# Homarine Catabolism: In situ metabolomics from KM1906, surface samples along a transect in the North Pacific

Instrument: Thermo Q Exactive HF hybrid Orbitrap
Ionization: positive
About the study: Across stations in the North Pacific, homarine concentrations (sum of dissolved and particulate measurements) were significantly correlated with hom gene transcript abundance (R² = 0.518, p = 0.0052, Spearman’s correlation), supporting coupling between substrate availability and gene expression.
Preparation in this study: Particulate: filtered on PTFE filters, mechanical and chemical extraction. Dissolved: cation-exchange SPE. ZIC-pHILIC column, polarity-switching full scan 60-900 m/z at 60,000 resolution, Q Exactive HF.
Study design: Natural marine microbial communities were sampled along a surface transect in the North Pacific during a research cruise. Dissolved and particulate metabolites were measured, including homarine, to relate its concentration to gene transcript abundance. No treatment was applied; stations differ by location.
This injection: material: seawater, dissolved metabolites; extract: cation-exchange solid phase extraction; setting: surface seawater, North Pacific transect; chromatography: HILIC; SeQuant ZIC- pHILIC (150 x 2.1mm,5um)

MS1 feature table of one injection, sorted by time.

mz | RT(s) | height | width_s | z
122.060 | 684 | 1.5e4 | 21 | -
150.092 | 686 | 1.7e4 | 8 | -
749.068 | 687 | 2.5e4 | 12 | -
155.043 | 687 | 1.6e4 | 35 | -
140.143 | 687 | 1.5e4 | 7 | -
115.087 | 687 | 1.5e4 | 14 | -
146.093 | 688 | 5.0e4 | 19 | -
433.033 | 688 | 3.0e4 | 16 | -
634.966 | 688 | 2.8e4 | 20 | -
391.012 | 688 | 2.3e4 | 18 | -
473.057 | 688 | 1.9e4 | 13 | -
578.971 | 688 | 1.8e4 | 16 | -
189.087 | 688 | 1.7e4 | 7 | -
340.348 | 688 | 1.5e4 | 39 | -
288.290 | 688 | 1.5e4 | 14 | -
272.143 | 688 | 1.5e4 | 10 | -
509.011 | 688 | 5.4e4 | 14 | 1
530.993 | 688 | 4.5e4 | 15 | 1
570.985 | 688 | 3.4e4 | 13 | -
274.932 | 688 | 1.7e4 | 9 | -
127.112 | 688 | 1.5e4 | 5 | -
564.985 | 688 | 1.5e4 | 12 | -
556.989 | 689 | 2.6e4 | 14 | -
648.963 | 689 | 2.2e4 | 15 | -
652.935 | 689 | 2.0e4 | 11 | -
170.154 | 689 | 1.6e4 | 48 | -
130.123 | 689 | 1.6e4 | 9 | -
412.994 | 689 | 1.6e4 | 17 | -
256.166 | 689 | 1.5e4 | 36 | -
149.117 | 689 | 1.5e4 | 22 | -
304.176 | 689 | 1.4e4 | 11 | -
120.066 | 689 | 1.4e4 | 7 | -
705.105 | 690 | 5.1e4 | 8 | -
727.086 | 690 | 3.7e4 | 12 | -
374.041 | 690 | 2.8e4 | 18 | -
765.072 | 690 | 2.5e4 | 10 | -
416.051 | 690 | 1.9e4 | 14 | -
656.949 | 690 | 1.9e4 | 11 | -
430.037 | 690 | 1.6e4 | 9 | -
712.944 | 690 | 1.4e4 | 7 | -
496.979 | 691 | 2.0e4 | 20 | -
72.045 | 691 | 1.6e4 | 60 | -
111.040 | 691 | 1.4e4 | 12 | -
63.064 | 692 | 2.9e4 | 175 | -
564.143 | 692 | 1.7e4 | 7 | -
415.018 | 692 | 1.4e4 | 16 | -
140.126 | 693 | 1.6e4 | 21 | -
212.165 | 693 | 1.5e4 | 9 | -
209.154 | 693 | 1.5e4 | 15 | -
138.091 | 694 | 1.6e4 | 12 | -
384.359 | 694 | 1.5e4 | 25 | -
360.181 | 694 | 1.5e4 | 9 | -
462.147 | 696 | 1.5e4 | 14 | -
103.051 | 697 | 2.8e4 | 16 | -
318.896 | 697 | 1.7e4 | 5 | -
128.107 | 698 | 1.6e4 | 24 | -
90.056 | 699 | 6.0e4 | 18 | -
117.066 | 699 | 3.0e4 | 25 | -
162.985 | 699 | 2.4e4 | 45 | -
191.074 | 699 | 1.6e4 | 13 | -
115.087 | 699 | 1.5e4 | 15 | -
128.082 | 699 | 1.4e4 | 30 | -
353.266 | 699 | 1.4e4 | 6 | -
103.062 | 700 | 5.2e4 | 29 | -
179.064 | 700 | 1.5e4 | 7 | -
182.027 | 700 | 1.5e4 | 6 | -
416.374 | 700 | 1.4e4 | 27 | -
150.091 | 701 | 1.5e4 | 18 | -
140.037 | 702 | 1.7e4 | 132 | -
136.062 | 702 | 1.6e4 | 7 | -
124.042 | 702 | 1.5e4 | 28 | -
295.973 | 702 | 1.4e4 | 7 | -
268.250 | 703 | 3.0e4 | 126 | -
183.102 | 703 | 1.6e4 | 29 | -
142.996 | 703 | 1.5e4 | 27 | -
116.082 | 703 | 1.4e4 | 14 | -
360.150 | 704 | 2.5e4 | 75 | -
106.050 | 704 | 5.9e4 | 19 | -
358.877 | 704 | 2.9e4 | 45 | -
299.943 | 704 | 1.9e4 | 44 | -
574.853 | 704 | 1.9e4 | 34 | -
171.960 | 704 | 1.6e4 | 8 | -
66.035 | 704 | 1.6e4 | 4 | -
375.116 | 704 | 1.5e4 | 10 | -
164.982 | 704 | 1.4e4 | 10 | -
375.888 | 706 | 3.2e4 | 42 | -
456.883 | 706 | 1.8e4 | 43 | -
275.928 | 707 | 5.6e4 | 87 | -
300.977 | 707 | 2.5e4 | 46 | -
150.014 | 707 | 2.4e4 | 16 | -
198.149 | 707 | 1.8e4 | 51 | -
148.035 | 707 | 1.6e4 | 10 | -
294.973 | 708 | 5.4e4 | 91 | -
166.050 | 708 | 1.8e4 | 56 | -
178.986 | 708 | 1.4e4 | 9 | -
76.040 | 709 | 6.1e4 | 13 | -
374.854 | 709 | 2.6e4 | 15 | -
301.885 | 709 | 1.7e4 | 31 | -
246.099 | 709 | 1.6e4 | 90 | -
460.855 | 709 | 1.6e4 | 28 | -
126.053 | 709 | 1.5e4 | 43 | -
89.060 | 709 | 1.5e4 | 23 | -
180.102 | 710 | 1.7e4 | 9 | -
476.891 | 710 | 1.5e4 | 4 | -
417.847 | 710 | 1.5e4 | 21 | -
352.909 | 711 | 4.0e4 | 29 | -
193.095 | 711 | 2.2e4 | 34 | -
413.872 | 711 | 1.8e4 | 33 | -
252.144 | 711 | 1.6e4 | 22 | -
476.814 | 711 | 1.5e4 | 6 | -
201.033 | 712 | 1.8e4 | 16 | -
322.910 | 715 | 4.9e4 | 48 | -
274.932 | 715 | 1.6e4 | 21 | -
171.102 | 715 | 1.5e4 | 31 | -
360.324 | 715 | 1.4e4 | 27 | -
479.864 | 716 | 2.6e4 | 50 | -
381.298 | 716 | 1.8e4 | 54 | -
440.826 | 716 | 1.5e4 | 10 | -
179.064 | 716 | 1.4e4 | 40 | -
280.900 | 717 | 4.0e4 | 48 | -
354.940 | 717 | 2.3e4 | 31 | -
130.050 | 717 | 1.8e4 | 19 | -
329.280 | 717 | 1.4e4 | 8 | -
338.870 | 718 | 4.8e4 | 48 | -
552.872 | 718 | 3.8e4 | 23 | -
157.029 | 718 | 3.6e4 | 91 | -
316.955 | 718 | 3.1e4 | 44 | -
124.041 | 718 | 1.8e4 | 28 | -
319.930 | 719 | 1.7e4 | 35 | -
139.050 | 719 | 1.5e4 | 46 | -
136.076 | 719 | 1.5e4 | 21 | -
148.061 | 720 | 6.2e4 | 16 | -
399.891 | 720 | 4.7e4 | 51 | -
150.091 | 720 | 1.5e4 | 12 | -
477.869 | 721 | 2.0e4 | 36 | -
358.202 | 721 | 1.6e4 | 18 | -
136.062 | 721 | 1.5e4 | 25 | -
84.045 | 722 | 2.2e4 | 16 | -
398.913 | 722 | 1.9e4 | 59 | -
149.117 | 722 | 1.7e4 | 53 | -
192.024 | 722 | 1.4e4 | 10 | -
261.144 | 722 | 1.4e4 | 59 | -
107.061 | 722 | 1.9e4 | 11 | -
390.964 | 722 | 1.9e4 | 51 | -
476.892 | 722 | 1.7e4 | 20 | -
272.143 | 722 | 1.6e4 | 43 | -
369.135 | 722 | 1.4e4 | 13 | -
176.103 | 723 | 3.0e4 | 16 | -
294.877 | 723 | 2.0e4 | 50 | -
171.102 | 723 | 1.5e4 | 5 | -
122.060 | 723 | 1.4e4 | 33 | -
186.944 | 724 | 1.7e4 | 41 | -
321.914 | 724 | 1.6e4 | 24 | -
360.852 | 725 | 2.0e4 | 87 | -
211.097 | 725 | 2.0e4 | 71 | -
179.011 | 725 | 1.5e4 | 25 | -
288.290 | 725 | 1.5e4 | 41 | -
482.837 | 725 | 1.5e4 | 19 | -
115.087 | 725 | 1.5e4 | 16 | -
125.082 | 725 | 1.4e4 | 16 | -
117.139 | 726 | 1.7e4 | 31 | -
130.061 | 726 | 1.5e4 | 19 | -
553.871 | 726 | 1.4e4 | 35 | -
60.058 | 727 | 5.0e4 | 45 | -
135.067 | 727 | 1.5e4 | 25 | -
378.863 | 728 | 5.6e4 | 49 | 1
159.077 | 728 | 2.1e4 | 19 | -
457.880 | 728 | 2.0e4 | 35 | -
252.046 | 728 | 1.5e4 | 49 | -
219.936 | 728 | 1.5e4 | 15 | -
340.349 | 728 | 1.4e4 | 5 | -
198.085 | 729 | 2.0e4 | 17 | -
203.956 | 730 | 5.7e4 | 48 | -
473.898 | 730 | 2.4e4 | 42 | -
183.975 | 730 | 2.2e4 | 29 | -
304.900 | 730 | 2.0e4 | 50 | -
301.885 | 730 | 1.6e4 | 13 | -
249.185 | 730 | 1.5e4 | 10 | -
229.199 | 730 | 1.5e4 | 17 | -
140.144 | 730 | 1.4e4 | 25 | -
120.973 | 731 | 1.8e4 | 43 | -
318.896 | 732 | 2.2e4 | 27 | -
188.128 | 732 | 1.7e4 | 43 | -
204.931 | 732 | 1.4e4 | 24 | -
315.921 | 733 | 4.8e4 | 47 | -
268.893 | 733 | 2.9e4 | 22 | -
322.867 | 733 | 2.3e4 | 46 | -
256.166 | 733 | 1.6e4 | 23 | -
209.154 | 733 | 1.5e4 | 14 | -
401.887 | 734 | 4.6e4 | 52 | -
274.894 | 734 | 3.2e4 | 45 | -
402.885 | 734 | 2.9e4 | 45 | -
422.870 | 734 | 2.7e4 | 45 | -
134.045 | 734 | 2.3e4 | 21 | -
380.859 | 734 | 2.3e4 | 50 | -
381.298 | 734 | 2.0e4 | 14 | -
480.862 | 734 | 1.9e4 | 33 | -
111.081 | 734 | 1.8e4 | 52 | -
274.910 | 734 | 1.8e4 | 39 | -
296.918 | 734 | 1.8e4 | 20 | -
